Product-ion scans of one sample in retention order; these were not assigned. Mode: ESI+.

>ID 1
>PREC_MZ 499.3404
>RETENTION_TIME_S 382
333.243 (I=4)
357.279 (I=2)
461.297 (I=14)
461.794 (I=9)
462.296 (I=2)
479.315 (I=4)
496.311 (I=3)
497.311 (I=72)
497.804 (I=28)
499.341 (I=100)

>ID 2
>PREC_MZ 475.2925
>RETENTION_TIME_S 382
93.075 (I=20)
109.108 (I=24)
131.076 (I=27)
149.102 (I=90)
161.138 (I=20)
175.117 (I=20)
184.078 (I=34)
189.134 (I=26)
201.101 (I=20)
259.141 (I=17)
337.207 (I=25)
337.279 (I=19)
413.239 (I=47)
431.252 (I=55)
432.250 (I=29)
439.280 (I=80)
439.784 (I=35)
449.260 (I=100)
450.259 (I=20)
467.275 (I=33)
473.321 (I=70)
473.357 (I=21)

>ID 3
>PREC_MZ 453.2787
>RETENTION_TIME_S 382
95.093 (I=9)
99.099 (I=9)
100.082 (I=38)
107.091 (I=13)
147.122 (I=9)
149.098 (I=9)
159.122 (I=10)
161.139 (I=10)
165.092 (I=9)
175.113 (I=9)
175.153 (I=14)
201.102 (I=12)
335.194 (I=11)
357.274 (I=10)
397.318 (I=12)
413.232 (I=9)
415.282 (I=16)
417.271 (I=13)
417.769 (I=15)
450.406 (I=25)
451.411 (I=11)
453.278 (I=100)

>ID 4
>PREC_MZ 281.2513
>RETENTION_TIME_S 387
81.076 (I=13)
86.101 (I=11)
104.114 (I=47)
112.997 (I=26)
125.005 (I=39)
131.007 (I=18)
136.936 (I=36)
139.036 (I=11)
147.121 (I=8)
149.020 (I=21)
154.948 (I=39)
162.952 (I=23)
163.022 (I=8)
172.958 (I=15)
180.962 (I=26)
184.079 (I=100)
190.969 (I=15)
192.959 (I=11)
198.975 (I=25)
210.971 (I=10)
216.981 (I=23)
228.982 (I=16)

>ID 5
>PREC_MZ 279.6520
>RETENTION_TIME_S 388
81.076 (I=12)
86.104 (I=13)
95.092 (I=10)
104.113 (I=46)
107.093 (I=6)
112.996 (I=23)
125.005 (I=23)
131.008 (I=22)
136.937 (I=21)
149.018 (I=12)
154.948 (I=24)
162.951 (I=20)
166.069 (I=8)
172.958 (I=19)
180.961 (I=19)
184.079 (I=100)
190.967 (I=14)
198.972 (I=15)
210.972 (I=11)
216.982 (I=20)
217.990 (I=7)
228.984 (I=11)

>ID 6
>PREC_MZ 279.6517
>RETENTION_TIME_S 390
81.077 (I=19)
86.103 (I=27)
95.090 (I=13)
104.113 (I=34)
107.091 (I=11)
109.108 (I=10)
112.996 (I=18)
118.927 (I=15)
125.006 (I=30)
131.009 (I=17)
136.937 (I=29)
139.035 (I=13)
149.018 (I=12)
154.946 (I=22)
162.953 (I=20)
172.958 (I=13)
180.962 (I=28)
184.078 (I=100)
190.966 (I=10)
198.974 (I=27)
216.983 (I=27)
228.984 (I=16)

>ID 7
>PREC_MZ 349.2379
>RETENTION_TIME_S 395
81.078 (I=6)
107.091 (I=6)
109.109 (I=6)
121.108 (I=6)
232.083 (I=8)
269.109 (I=6)
307.200 (I=6)
325.209 (I=27)
326.207 (I=6)
329.205 (I=7)
343.223 (I=12)
349.240 (I=100)

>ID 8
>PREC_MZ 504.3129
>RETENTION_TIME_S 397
81.078 (I=2)
104.112 (I=4)
117.097 (I=2)
131.076 (I=10)
133.106 (I=3)
135.123 (I=5)
149.138 (I=2)
184.079 (I=4)
194.110 (I=2)
201.101 (I=3)
230.122 (I=3)
259.143 (I=4)
337.276 (I=2)
405.210 (I=2)
468.302 (I=28)
468.808 (I=16)
469.303 (I=7)
501.305 (I=5)
501.358 (I=15)
502.312 (I=3)
502.362 (I=8)
504.311 (I=100)

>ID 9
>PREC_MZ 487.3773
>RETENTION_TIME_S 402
89.066 (I=4)
107.090 (I=4)
121.107 (I=5)
123.046 (I=4)
131.007 (I=4)
133.097 (I=4)
151.078 (I=4)
177.118 (I=5)
313.279 (I=10)
419.183 (I=6)
423.326 (I=5)
441.342 (I=13)
442.338 (I=6)
445.226 (I=4)
484.280 (I=9)
484.352 (I=77)
485.285 (I=5)
485.356 (I=37)
487.378 (I=100)

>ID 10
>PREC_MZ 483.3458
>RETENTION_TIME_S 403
81.078 (I=1)
89.067 (I=1)
95.091 (I=1)
107.093 (I=1)
109.107 (I=1)
117.096 (I=1)
133.091 (I=2)
147.125 (I=1)
149.100 (I=2)
157.106 (I=1)
177.116 (I=1)
184.079 (I=1)
309.304 (I=1)
313.281 (I=1)
333.240 (I=1)
397.274 (I=1)
446.286 (I=1)
463.283 (I=2)
480.283 (I=1)
481.250 (I=2)
481.331 (I=13)
483.347 (I=100)

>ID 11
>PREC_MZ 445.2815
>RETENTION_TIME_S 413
109.105 (I=6)
121.106 (I=8)
135.123 (I=9)
145.106 (I=7)
149.102 (I=42)
150.104 (I=8)
151.080 (I=7)
159.121 (I=9)
161.141 (I=8)
172.084 (I=7)
181.082 (I=8)
189.132 (I=12)
194.112 (I=7)
201.101 (I=16)
203.113 (I=7)
230.122 (I=12)
259.142 (I=8)
409.270 (I=26)
409.770 (I=12)
410.284 (I=7)
425.341 (I=11)
445.281 (I=100)

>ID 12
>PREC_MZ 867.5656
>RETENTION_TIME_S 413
131.076 (I=2)
795.548 (I=2)
796.551 (I=1)
867.566 (I=100)

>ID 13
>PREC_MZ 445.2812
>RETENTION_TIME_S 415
95.092 (I=22)
120.087 (I=16)
121.109 (I=14)
133.108 (I=12)
149.102 (I=45)
160.063 (I=9)
165.090 (I=9)
166.093 (I=10)
174.095 (I=10)
175.114 (I=13)
181.087 (I=8)
189.133 (I=24)
194.112 (I=19)
201.101 (I=32)
223.133 (I=9)
230.124 (I=13)
290.185 (I=10)
322.174 (I=15)
409.269 (I=29)
409.773 (I=20)
425.339 (I=9)
445.282 (I=100)

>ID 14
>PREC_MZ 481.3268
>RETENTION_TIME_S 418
86.102 (I=1)
95.092 (I=2)
104.113 (I=6)
125.005 (I=6)
149.101 (I=2)
151.112 (I=1)
165.096 (I=3)
177.090 (I=1)
181.031 (I=4)
184.077 (I=5)
187.041 (I=6)
224.094 (I=4)
240.104 (I=1)
293.275 (I=1)
317.247 (I=15)
318.249 (I=4)
319.259 (I=2)
343.227 (I=1)
356.150 (I=1)
445.785 (I=1)
479.313 (I=4)
481.331 (I=100)

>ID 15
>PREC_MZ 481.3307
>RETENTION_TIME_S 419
104.114 (I=3)
109.107 (I=1)
125.005 (I=1)
134.065 (I=1)
149.103 (I=1)
151.081 (I=1)
165.097 (I=2)
166.067 (I=1)
181.031 (I=1)
184.079 (I=5)
187.041 (I=4)
188.047 (I=2)
191.109 (I=1)
224.097 (I=4)
225.100 (I=1)
317.248 (I=8)
318.252 (I=1)
348.222 (I=1)
360.222 (I=1)
445.275 (I=1)
479.282 (I=3)
481.331 (I=100)

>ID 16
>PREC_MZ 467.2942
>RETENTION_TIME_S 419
121.106 (I=3)
149.102 (I=13)
175.141 (I=3)
189.130 (I=9)
194.110 (I=3)
223.110 (I=3)
292.307 (I=10)
293.309 (I=6)
310.316 (I=3)
331.179 (I=4)
337.205 (I=4)
355.223 (I=3)
389.216 (I=3)
465.299 (I=31)
467.294 (I=100)

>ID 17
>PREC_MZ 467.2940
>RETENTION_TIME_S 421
95.093 (I=5)
149.100 (I=11)
155.015 (I=8)
189.139 (I=6)
292.303 (I=15)
293.307 (I=4)
310.313 (I=5)
389.218 (I=6)
464.281 (I=7)
465.300 (I=22)
467.295 (I=100)

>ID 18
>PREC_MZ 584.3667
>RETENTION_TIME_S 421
89.066 (I=1)
103.081 (I=3)
131.075 (I=13)
132.079 (I=2)
189.116 (I=1)
192.072 (I=1)
194.110 (I=1)
201.102 (I=2)
230.125 (I=3)
239.152 (I=1)
259.143 (I=2)
288.164 (I=1)
313.187 (I=1)
345.190 (I=1)
501.318 (I=1)
519.328 (I=1)
537.347 (I=1)
548.355 (I=25)
548.859 (I=20)
549.357 (I=6)
549.859 (I=1)
584.366 (I=100)

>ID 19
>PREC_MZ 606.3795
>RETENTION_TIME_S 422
103.082 (I=3)
131.076 (I=19)
132.079 (I=1)
142.946 (I=3)
172.949 (I=2)
190.960 (I=1)
195.964 (I=2)
201.100 (I=2)
201.166 (I=1)
230.122 (I=3)
252.158 (I=1)
385.219 (I=1)
429.282 (I=1)
521.260 (I=1)
539.274 (I=2)
557.290 (I=1)
570.368 (I=27)
570.871 (I=17)
571.368 (I=7)
595.365 (I=1)
603.401 (I=1)
606.381 (I=100)

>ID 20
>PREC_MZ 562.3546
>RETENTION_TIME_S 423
103.082 (I=2)
117.097 (I=1)
131.076 (I=13)
132.080 (I=2)
133.091 (I=1)
135.123 (I=1)
159.124 (I=1)
194.109 (I=1)
201.102 (I=3)
230.120 (I=3)
259.140 (I=2)
288.161 (I=1)
327.178 (I=1)
345.193 (I=1)
449.280 (I=1)
497.320 (I=1)
526.342 (I=24)
526.845 (I=14)
527.294 (I=1)
527.342 (I=6)
527.848 (I=2)
562.353 (I=100)

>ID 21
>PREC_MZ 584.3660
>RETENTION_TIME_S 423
89.066 (I=2)
103.082 (I=2)
117.097 (I=2)
131.076 (I=13)
133.093 (I=3)
175.141 (I=1)
177.118 (I=2)
201.103 (I=3)
230.122 (I=2)
259.147 (I=1)
327.186 (I=1)
385.225 (I=1)
403.234 (I=1)
429.287 (I=1)
461.283 (I=1)
519.341 (I=1)
548.357 (I=24)
548.857 (I=14)
549.358 (I=7)
549.862 (I=1)
551.348 (I=1)
584.367 (I=100)

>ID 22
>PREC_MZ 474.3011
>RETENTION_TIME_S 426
107.092 (I=3)
109.108 (I=4)
131.074 (I=9)
133.108 (I=3)
139.027 (I=3)
149.101 (I=3)
165.096 (I=4)
191.112 (I=3)
194.112 (I=4)
201.099 (I=3)
230.119 (I=5)
259.144 (I=4)
289.134 (I=3)
327.184 (I=3)
409.268 (I=3)
430.301 (I=3)
433.261 (I=5)
438.290 (I=51)
438.791 (I=22)
439.291 (I=4)
451.282 (I=5)
474.303 (I=100)

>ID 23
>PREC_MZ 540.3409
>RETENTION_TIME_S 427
87.051 (I=1)
89.066 (I=1)
103.044 (I=1)
103.081 (I=1)
117.096 (I=2)
131.077 (I=3)
162.912 (I=1)
175.139 (I=1)
361.193 (I=1)
389.224 (I=1)
447.299 (I=1)
451.276 (I=1)
477.271 (I=1)
504.331 (I=5)
504.838 (I=5)
505.336 (I=2)
511.335 (I=1)
511.841 (I=1)
512.343 (I=1)
535.317 (I=1)
537.315 (I=1)
540.341 (I=100)

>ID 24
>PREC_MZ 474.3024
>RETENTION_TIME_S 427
105.078 (I=2)
121.108 (I=2)
131.074 (I=5)
149.104 (I=2)
165.095 (I=5)
174.093 (I=2)
181.085 (I=3)
201.101 (I=6)
203.110 (I=1)
209.073 (I=1)
223.129 (I=3)
230.120 (I=2)
259.145 (I=2)
281.148 (I=3)
288.159 (I=2)
331.210 (I=1)
353.202 (I=2)
371.242 (I=1)
438.292 (I=37)
438.791 (I=20)
439.296 (I=8)
474.303 (I=100)

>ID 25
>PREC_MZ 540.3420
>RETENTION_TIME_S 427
117.097 (I=3)
131.074 (I=2)
133.087 (I=1)
142.945 (I=1)
162.913 (I=1)
175.137 (I=2)
303.147 (I=1)
313.203 (I=1)
362.192 (I=1)
419.229 (I=1)
433.275 (I=1)
447.297 (I=1)
477.268 (I=1)
498.501 (I=1)
504.329 (I=5)
504.829 (I=4)
505.328 (I=1)
511.340 (I=4)
511.838 (I=1)
535.308 (I=2)
537.344 (I=1)
540.341 (I=100)

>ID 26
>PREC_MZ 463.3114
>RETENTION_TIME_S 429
95.093 (I=4)
117.095 (I=3)
131.076 (I=14)
135.087 (I=3)
149.102 (I=3)
151.081 (I=100)
152.083 (I=9)
165.093 (I=3)
191.112 (I=8)
327.186 (I=4)
345.193 (I=4)
371.251 (I=4)
403.230 (I=4)
415.255 (I=3)
425.342 (I=4)
433.260 (I=6)
443.263 (I=3)
451.277 (I=7)
460.333 (I=13)
461.279 (I=6)

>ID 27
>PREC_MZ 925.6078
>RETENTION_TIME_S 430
922.010 (I=100)
923.013 (I=28)
924.015 (I=4)
925.608 (I=44)

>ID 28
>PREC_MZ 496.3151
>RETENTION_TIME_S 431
81.077 (I=2)
103.082 (I=2)
117.098 (I=2)
121.105 (I=2)
124.046 (I=3)
131.075 (I=2)
155.014 (I=2)
175.136 (I=2)
184.077 (I=2)
201.100 (I=3)
215.182 (I=2)
331.215 (I=2)
429.291 (I=2)
447.265 (I=2)
460.311 (I=2)
467.315 (I=6)
467.807 (I=5)
493.293 (I=2)
494.312 (I=2)
494.360 (I=4)
496.316 (I=100)

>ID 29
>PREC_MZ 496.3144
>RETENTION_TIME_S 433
98.992 (I=2)
117.098 (I=2)
121.106 (I=2)
131.076 (I=3)
149.137 (I=2)
155.017 (I=7)
174.096 (I=2)
184.077 (I=2)
223.119 (I=2)
331.176 (I=2)
345.244 (I=2)
389.214 (I=4)
417.232 (I=1)
447.259 (I=2)
451.267 (I=2)
459.315 (I=2)
460.809 (I=2)
467.310 (I=4)
467.816 (I=4)
493.313 (I=3)
494.353 (I=2)
496.316 (I=100)

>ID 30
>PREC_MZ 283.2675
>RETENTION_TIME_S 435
69.077 (I=36)
79.061 (I=23)
81.076 (I=46)
83.092 (I=69)
85.108 (I=16)
93.077 (I=65)
95.092 (I=67)
97.071 (I=57)
97.107 (I=57)
107.092 (I=80)
109.107 (I=41)
111.086 (I=35)
111.123 (I=29)
121.108 (I=87)
125.101 (I=28)
135.123 (I=100)
139.118 (I=38)
149.138 (I=60)
153.133 (I=32)
163.154 (I=45)
177.169 (I=25)
247.246 (I=21)

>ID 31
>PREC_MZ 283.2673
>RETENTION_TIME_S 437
69.077 (I=40)
79.061 (I=22)
81.077 (I=48)
83.092 (I=63)
93.076 (I=66)
95.092 (I=76)
97.071 (I=57)
97.108 (I=50)
107.091 (I=85)
109.108 (I=39)
111.086 (I=34)
111.123 (I=19)
121.107 (I=73)
123.123 (I=15)
125.102 (I=29)
135.122 (I=100)
139.117 (I=34)
149.138 (I=60)
153.133 (I=28)
163.154 (I=35)
177.169 (I=21)
247.247 (I=18)

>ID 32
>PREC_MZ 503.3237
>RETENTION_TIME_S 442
117.098 (I=1)
131.076 (I=7)
201.100 (I=2)
202.105 (I=1)
230.121 (I=2)
345.187 (I=1)
389.254 (I=1)
403.231 (I=2)
447.299 (I=2)
461.268 (I=2)
467.311 (I=40)
467.814 (I=27)
468.318 (I=8)
468.817 (I=2)
500.373 (I=1)
501.353 (I=5)
503.322 (I=100)

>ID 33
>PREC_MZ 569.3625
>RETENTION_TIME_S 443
99.085 (I=1)
103.045 (I=2)
103.083 (I=1)
117.097 (I=3)
131.077 (I=1)
147.072 (I=1)
157.111 (I=1)
165.097 (I=3)
175.137 (I=1)
303.145 (I=1)
313.200 (I=1)
361.186 (I=2)
419.234 (I=1)
447.296 (I=1)
477.271 (I=2)
533.355 (I=1)
533.856 (I=2)
535.306 (I=1)
540.361 (I=3)
540.857 (I=1)
567.326 (I=1)
569.362 (I=100)

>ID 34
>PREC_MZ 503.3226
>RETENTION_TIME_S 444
117.095 (I=3)
131.076 (I=7)
165.098 (I=1)
201.100 (I=3)
223.132 (I=2)
230.121 (I=2)
313.201 (I=1)
467.312 (I=41)
467.813 (I=23)
468.313 (I=8)
468.816 (I=1)
500.379 (I=4)
501.355 (I=15)
503.323 (I=100)

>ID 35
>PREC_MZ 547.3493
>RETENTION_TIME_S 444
81.037 (I=1)
103.045 (I=2)
104.113 (I=2)
117.096 (I=2)
131.077 (I=1)
175.138 (I=1)
184.080 (I=3)
313.203 (I=1)
317.165 (I=1)
331.212 (I=1)
375.203 (I=3)
433.242 (I=2)
487.280 (I=2)
491.280 (I=2)
505.312 (I=1)
511.337 (I=2)
518.348 (I=3)
518.848 (I=2)
519.348 (I=1)
523.327 (I=1)
545.361 (I=1)
547.348 (I=100)

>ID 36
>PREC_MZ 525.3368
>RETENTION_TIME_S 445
81.038 (I=1)
86.105 (I=1)
104.113 (I=8)
117.060 (I=1)
117.097 (I=3)
125.005 (I=2)
184.079 (I=30)
185.081 (I=2)
313.198 (I=1)
331.175 (I=2)
341.308 (I=3)
389.218 (I=2)
429.284 (I=1)
447.268 (I=1)
489.322 (I=4)
489.823 (I=2)
496.329 (I=4)
496.837 (I=3)
497.333 (I=1)
505.297 (I=1)
523.336 (I=1)
525.335 (I=100)

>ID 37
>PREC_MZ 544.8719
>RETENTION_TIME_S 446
103.045 (I=48)
131.074 (I=50)
149.102 (I=42)
159.105 (I=38)
175.136 (I=53)
233.176 (I=37)
317.162 (I=61)
375.197 (I=39)
433.237 (I=59)
458.309 (I=38)
487.282 (I=100)
491.291 (I=71)
495.314 (I=34)
505.327 (I=49)
511.339 (I=87)
511.848 (I=35)
518.350 (I=83)
523.331 (I=54)
542.328 (I=39)
543.320 (I=93)

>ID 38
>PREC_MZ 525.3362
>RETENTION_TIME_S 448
104.113 (I=5)
117.099 (I=3)
131.077 (I=1)
175.101 (I=1)
175.135 (I=1)
184.077 (I=17)
185.081 (I=2)
233.183 (I=1)
273.133 (I=1)
313.166 (I=1)
331.175 (I=2)
341.309 (I=2)
389.219 (I=2)
389.252 (I=1)
447.259 (I=2)
455.141 (I=1)
496.333 (I=5)
496.831 (I=3)
497.338 (I=2)
505.305 (I=2)
506.364 (I=1)
525.336 (I=100)

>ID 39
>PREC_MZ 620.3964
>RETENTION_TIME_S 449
103.082 (I=2)
117.097 (I=3)
131.076 (I=14)
132.080 (I=1)
175.139 (I=2)
189.119 (I=2)
193.122 (I=2)
195.128 (I=1)
259.141 (I=2)
321.241 (I=3)
327.186 (I=1)
353.204 (I=3)
371.210 (I=1)
540.006 (I=2)
558.013 (I=1)
584.388 (I=16)
584.884 (I=13)
585.389 (I=6)
591.925 (I=1)
617.366 (I=1)
617.406 (I=2)
620.395 (I=100)

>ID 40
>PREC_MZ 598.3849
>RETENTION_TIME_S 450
103.080 (I=2)
115.082 (I=1)
117.100 (I=2)
131.075 (I=15)
133.089 (I=1)
159.121 (I=1)
175.138 (I=1)
189.118 (I=1)
201.105 (I=1)
230.125 (I=1)
259.139 (I=1)
279.231 (I=1)
403.218 (I=1)
501.309 (I=1)
562.372 (I=25)
562.820 (I=1)
562.872 (I=16)
563.376 (I=9)
563.873 (I=2)
579.382 (I=1)
595.353 (I=1)
598.382 (I=100)

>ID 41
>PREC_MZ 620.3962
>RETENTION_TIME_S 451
59.056 (I=1)
103.045 (I=1)
103.080 (I=2)
117.097 (I=4)
131.076 (I=7)
175.137 (I=4)
321.247 (I=2)
327.179 (I=1)
347.172 (I=1)
371.214 (I=1)
477.995 (I=1)
540.009 (I=2)
558.018 (I=1)
584.384 (I=13)
584.885 (I=3)
585.390 (I=3)
585.898 (I=2)
591.399 (I=2)
591.896 (I=1)
617.366 (I=2)
617.398 (I=1)
620.395 (I=100)

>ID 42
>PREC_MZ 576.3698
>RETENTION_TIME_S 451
103.045 (I=1)
103.082 (I=2)
117.097 (I=3)
131.076 (I=13)
132.077 (I=1)
175.138 (I=2)
181.089 (I=1)
189.117 (I=2)
194.109 (I=1)
201.103 (I=3)
230.120 (I=2)
259.143 (I=1)
345.194 (I=1)
375.197 (I=1)
511.339 (I=1)
540.359 (I=21)
540.860 (I=12)
541.363 (I=6)
541.870 (I=2)
573.358 (I=1)
574.378 (I=2)
576.369 (I=100)

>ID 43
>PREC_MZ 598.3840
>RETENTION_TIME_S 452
103.044 (I=1)
108.090 (I=1)
115.080 (I=1)
117.097 (I=2)
131.077 (I=3)
157.127 (I=1)
175.139 (I=3)
201.102 (I=1)
233.176 (I=1)
255.160 (I=1)
259.140 (I=1)
313.198 (I=1)
361.184 (I=1)
419.228 (I=1)
457.333 (I=1)
477.273 (I=1)
562.367 (I=5)
562.872 (I=3)
563.381 (I=2)
569.380 (I=1)
569.884 (I=1)
598.382 (I=100)

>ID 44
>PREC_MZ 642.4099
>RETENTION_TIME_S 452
87.050 (I=1)
99.086 (I=1)
103.046 (I=3)
117.099 (I=5)
131.074 (I=2)
157.107 (I=1)
165.095 (I=2)
175.137 (I=3)
233.183 (I=1)
279.235 (I=1)
333.155 (I=2)
391.195 (I=1)
449.238 (I=1)
469.367 (I=2)
507.287 (I=2)
565.319 (I=1)
606.395 (I=3)
606.902 (I=2)
613.408 (I=2)
613.916 (I=2)
623.370 (I=1)
642.409 (I=100)

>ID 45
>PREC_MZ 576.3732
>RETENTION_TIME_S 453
87.053 (I=1)
99.086 (I=1)
103.045 (I=2)
115.078 (I=1)
117.096 (I=4)
118.101 (I=1)
131.077 (I=3)
175.139 (I=2)
201.104 (I=1)
233.182 (I=2)
357.257 (I=1)
375.205 (I=1)
389.245 (I=1)
433.244 (I=1)
491.275 (I=1)
540.358 (I=7)
540.862 (I=6)
541.362 (I=2)
547.373 (I=2)
547.859 (I=1)
549.336 (I=1)
576.370 (I=100)

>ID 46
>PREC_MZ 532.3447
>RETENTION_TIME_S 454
131.075 (I=7)
181.087 (I=2)
230.120 (I=2)
255.160 (I=1)
259.144 (I=2)
389.255 (I=2)
443.267 (I=1)
487.331 (I=1)
496.333 (I=46)
496.835 (I=28)
497.336 (I=12)
529.360 (I=2)
532.344 (I=100)

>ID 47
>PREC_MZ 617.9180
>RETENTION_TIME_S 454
87.052 (I=27)
103.045 (I=30)
115.082 (I=26)
117.097 (I=100)
131.076 (I=60)
157.130 (I=40)
175.140 (I=76)
233.178 (I=45)
333.241 (I=26)
389.262 (I=29)
405.213 (I=40)
463.256 (I=36)
477.992 (I=33)
521.300 (I=63)
522.301 (I=29)
579.343 (I=34)
584.382 (I=74)
591.399 (I=60)
591.896 (I=59)
614.417 (I=39)
614.909 (I=63)
616.346 (I=36)

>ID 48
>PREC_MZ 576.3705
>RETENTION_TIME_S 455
81.038 (I=1)
87.051 (I=1)
99.087 (I=1)
103.045 (I=2)
115.080 (I=1)
117.097 (I=3)
133.066 (I=1)
175.138 (I=1)
233.179 (I=1)
276.071 (I=2)
313.198 (I=1)
317.163 (I=1)
375.202 (I=2)
389.255 (I=1)
433.241 (I=2)
491.288 (I=2)
540.355 (I=1)
540.859 (I=1)
547.369 (I=2)
547.864 (I=1)
549.325 (I=2)
576.370 (I=100)

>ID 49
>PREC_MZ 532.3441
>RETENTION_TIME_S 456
117.096 (I=2)
131.076 (I=8)
175.138 (I=1)
201.101 (I=2)
230.122 (I=2)
327.181 (I=1)
331.212 (I=2)
389.253 (I=3)
403.234 (I=2)
447.290 (I=2)
461.278 (I=1)
496.332 (I=39)
496.835 (I=26)
497.333 (I=8)
497.840 (I=2)
532.344 (I=100)

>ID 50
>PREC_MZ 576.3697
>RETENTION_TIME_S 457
87.050 (I=1)
99.087 (I=1)
103.046 (I=2)
117.096 (I=2)
133.065 (I=1)
157.110 (I=1)
175.138 (I=1)
233.178 (I=1)
276.069 (I=2)
313.203 (I=1)
317.164 (I=1)
331.213 (I=1)
375.198 (I=2)
429.289 (I=1)
433.242 (I=2)
491.287 (I=1)
540.353 (I=1)
547.370 (I=3)
547.868 (I=1)
548.361 (I=1)
549.327 (I=1)
576.369 (I=100)

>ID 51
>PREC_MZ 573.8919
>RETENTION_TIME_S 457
99.086 (I=46)
103.045 (I=88)
117.097 (I=100)
157.110 (I=48)
157.129 (I=32)
175.136 (I=50)
245.127 (I=35)
276.067 (I=80)
313.201 (I=36)
317.163 (I=33)
331.216 (I=43)
375.202 (I=81)
389.257 (I=37)
433.243 (I=94)
491.276 (I=54)
540.867 (I=37)
547.365 (I=77)
547.871 (I=42)
548.377 (I=29)
549.316 (I=34)
550.320 (I=30)
570.883 (I=33)

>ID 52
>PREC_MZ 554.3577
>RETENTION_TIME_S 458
87.052 (I=1)
99.085 (I=1)
117.061 (I=2)
117.096 (I=3)
131.076 (I=2)
157.128 (I=1)
175.140 (I=3)
291.220 (I=1)
313.210 (I=1)
331.177 (I=2)
331.210 (I=1)
389.214 (I=1)
389.251 (I=1)
447.259 (I=1)
447.296 (I=1)
505.305 (I=1)
518.350 (I=2)
518.854 (I=2)
525.356 (I=5)
525.852 (I=2)
526.358 (I=2)
554.356 (I=100)

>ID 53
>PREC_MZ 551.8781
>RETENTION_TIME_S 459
99.086 (I=29)
117.061 (I=35)
117.098 (I=66)
175.136 (I=61)
233.175 (I=16)
314.209 (I=18)
371.242 (I=30)
389.217 (I=67)
429.281 (I=27)
447.263 (I=36)
487.329 (I=30)
505.302 (I=43)
518.339 (I=34)
525.352 (I=100)
525.853 (I=56)
549.337 (I=22)

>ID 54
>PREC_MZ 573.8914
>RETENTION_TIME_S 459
87.049 (I=26)
89.066 (I=53)
99.087 (I=32)
103.045 (I=39)
117.096 (I=100)
133.093 (I=96)
161.087 (I=67)
175.137 (I=74)
177.117 (I=27)
276.070 (I=85)
313.207 (I=25)
317.158 (I=42)
375.198 (I=43)
433.237 (I=65)
491.286 (I=40)
540.363 (I=41)
540.864 (I=26)
547.361 (I=42)
547.862 (I=56)
549.329 (I=48)
570.374 (I=35)
571.356 (I=28)

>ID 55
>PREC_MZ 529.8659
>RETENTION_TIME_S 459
87.051 (I=10)
103.079 (I=8)
108.094 (I=17)
117.096 (I=12)
131.076 (I=29)
133.088 (I=16)
175.137 (I=12)
201.102 (I=9)
496.331 (I=100)
496.830 (I=55)
497.336 (I=9)

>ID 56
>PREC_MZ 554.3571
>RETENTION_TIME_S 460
87.050 (I=1)
99.088 (I=1)
117.060 (I=1)
117.097 (I=3)
133.091 (I=1)
175.137 (I=2)
255.159 (I=1)
313.277 (I=1)
331.179 (I=1)
331.210 (I=1)
371.213 (I=1)
371.251 (I=1)
389.215 (I=2)
389.257 (I=1)
447.262 (I=1)
447.301 (I=1)
505.304 (I=2)
516.847 (I=1)
525.355 (I=6)
525.855 (I=5)
526.359 (I=2)
554.356 (I=100)

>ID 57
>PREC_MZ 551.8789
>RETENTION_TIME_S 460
101.103 (I=11)
117.096 (I=42)
119.093 (I=13)
175.137 (I=57)
223.115 (I=14)
233.179 (I=30)
313.161 (I=19)
313.202 (I=21)
314.210 (I=15)
331.175 (I=19)
331.210 (I=16)
371.245 (I=12)
389.215 (I=49)
389.257 (I=28)
429.280 (I=13)
447.253 (I=31)
505.298 (I=24)
518.347 (I=31)
525.354 (I=100)
525.855 (I=30)
526.354 (I=21)
548.845 (I=11)

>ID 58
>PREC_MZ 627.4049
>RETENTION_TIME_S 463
87.049 (I=1)
103.082 (I=1)
117.097 (I=3)
131.075 (I=10)
151.116 (I=1)
175.140 (I=3)
189.115 (I=1)
233.178 (I=1)
245.230 (I=1)
259.138 (I=1)
313.196 (I=1)
317.184 (I=4)
335.192 (I=2)
371.239 (I=1)
535.312 (I=1)
561.354 (I=1)
591.393 (I=11)
591.899 (I=9)
592.395 (I=3)
593.401 (I=1)
625.381 (I=1)
627.403 (I=100)

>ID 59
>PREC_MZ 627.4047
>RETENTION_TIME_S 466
103.044 (I=1)
117.097 (I=4)
131.077 (I=1)
157.127 (I=1)
175.139 (I=4)
186.128 (I=1)
233.178 (I=2)
303.143 (I=1)
317.182 (I=1)
335.197 (I=2)
361.187 (I=1)
371.240 (I=1)
389.252 (I=1)
419.228 (I=1)
477.267 (I=2)
535.310 (I=1)
591.392 (I=2)
591.894 (I=1)
593.344 (I=2)
598.396 (I=2)
598.904 (I=2)
627.403 (I=100)

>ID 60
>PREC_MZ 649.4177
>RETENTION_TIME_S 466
103.045 (I=2)
117.097 (I=4)
131.076 (I=1)
157.110 (I=1)
157.128 (I=1)
175.139 (I=3)
233.178 (I=2)
313.200 (I=1)
331.218 (I=1)
335.259 (I=16)
336.264 (I=4)
371.238 (I=1)
389.249 (I=1)
405.215 (I=2)
463.256 (I=2)
521.297 (I=2)
579.334 (I=2)
620.412 (I=2)
620.914 (I=1)
637.376 (I=2)
647.445 (I=2)
649.417 (I=100)

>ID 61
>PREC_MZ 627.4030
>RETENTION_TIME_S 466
103.045 (I=1)
117.097 (I=4)
131.076 (I=1)
147.071 (I=1)
157.110 (I=1)
157.125 (I=1)
175.139 (I=2)
233.178 (I=2)
255.161 (I=1)
303.145 (I=1)
313.202 (I=1)
335.190 (I=1)
361.185 (I=2)
389.256 (I=1)
419.225 (I=1)
477.267 (I=2)
535.311 (I=1)
591.386 (I=1)
593.354 (I=2)
598.403 (I=2)
598.904 (I=2)
627.404 (I=100)

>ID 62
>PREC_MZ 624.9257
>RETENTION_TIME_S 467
87.052 (I=11)
99.088 (I=13)
103.046 (I=24)
117.097 (I=45)
175.137 (I=37)
233.181 (I=18)
255.160 (I=10)
313.202 (I=14)
335.191 (I=10)
361.184 (I=18)
389.255 (I=11)
419.227 (I=25)
477.269 (I=21)
535.311 (I=19)
540.002 (I=12)
591.393 (I=14)
593.354 (I=22)
598.398 (I=30)
598.907 (I=14)
621.417 (I=24)
622.032 (I=100)
623.033 (I=21)

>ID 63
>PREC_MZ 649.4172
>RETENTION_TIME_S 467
87.051 (I=1)
103.045 (I=2)
117.097 (I=3)
175.137 (I=4)
233.175 (I=2)
255.157 (I=1)
335.259 (I=9)
347.172 (I=2)
389.254 (I=2)
405.211 (I=3)
447.294 (I=1)
463.253 (I=2)
471.382 (I=3)
521.293 (I=1)
563.382 (I=1)
579.334 (I=2)
620.412 (I=1)
620.919 (I=2)
621.424 (I=2)
637.374 (I=2)
647.425 (I=1)
649.417 (I=100)

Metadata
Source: Mus musculus
Mass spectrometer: impact
Latitude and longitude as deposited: 32.84 N, 117.26 W
Method: LC-MS C18 positive ESI, maXis Impact
Material: feces
Infection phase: post
Extract: 50% methanol
Health: healthy
Time: day 24 post-infection
Treatment: uninfected control
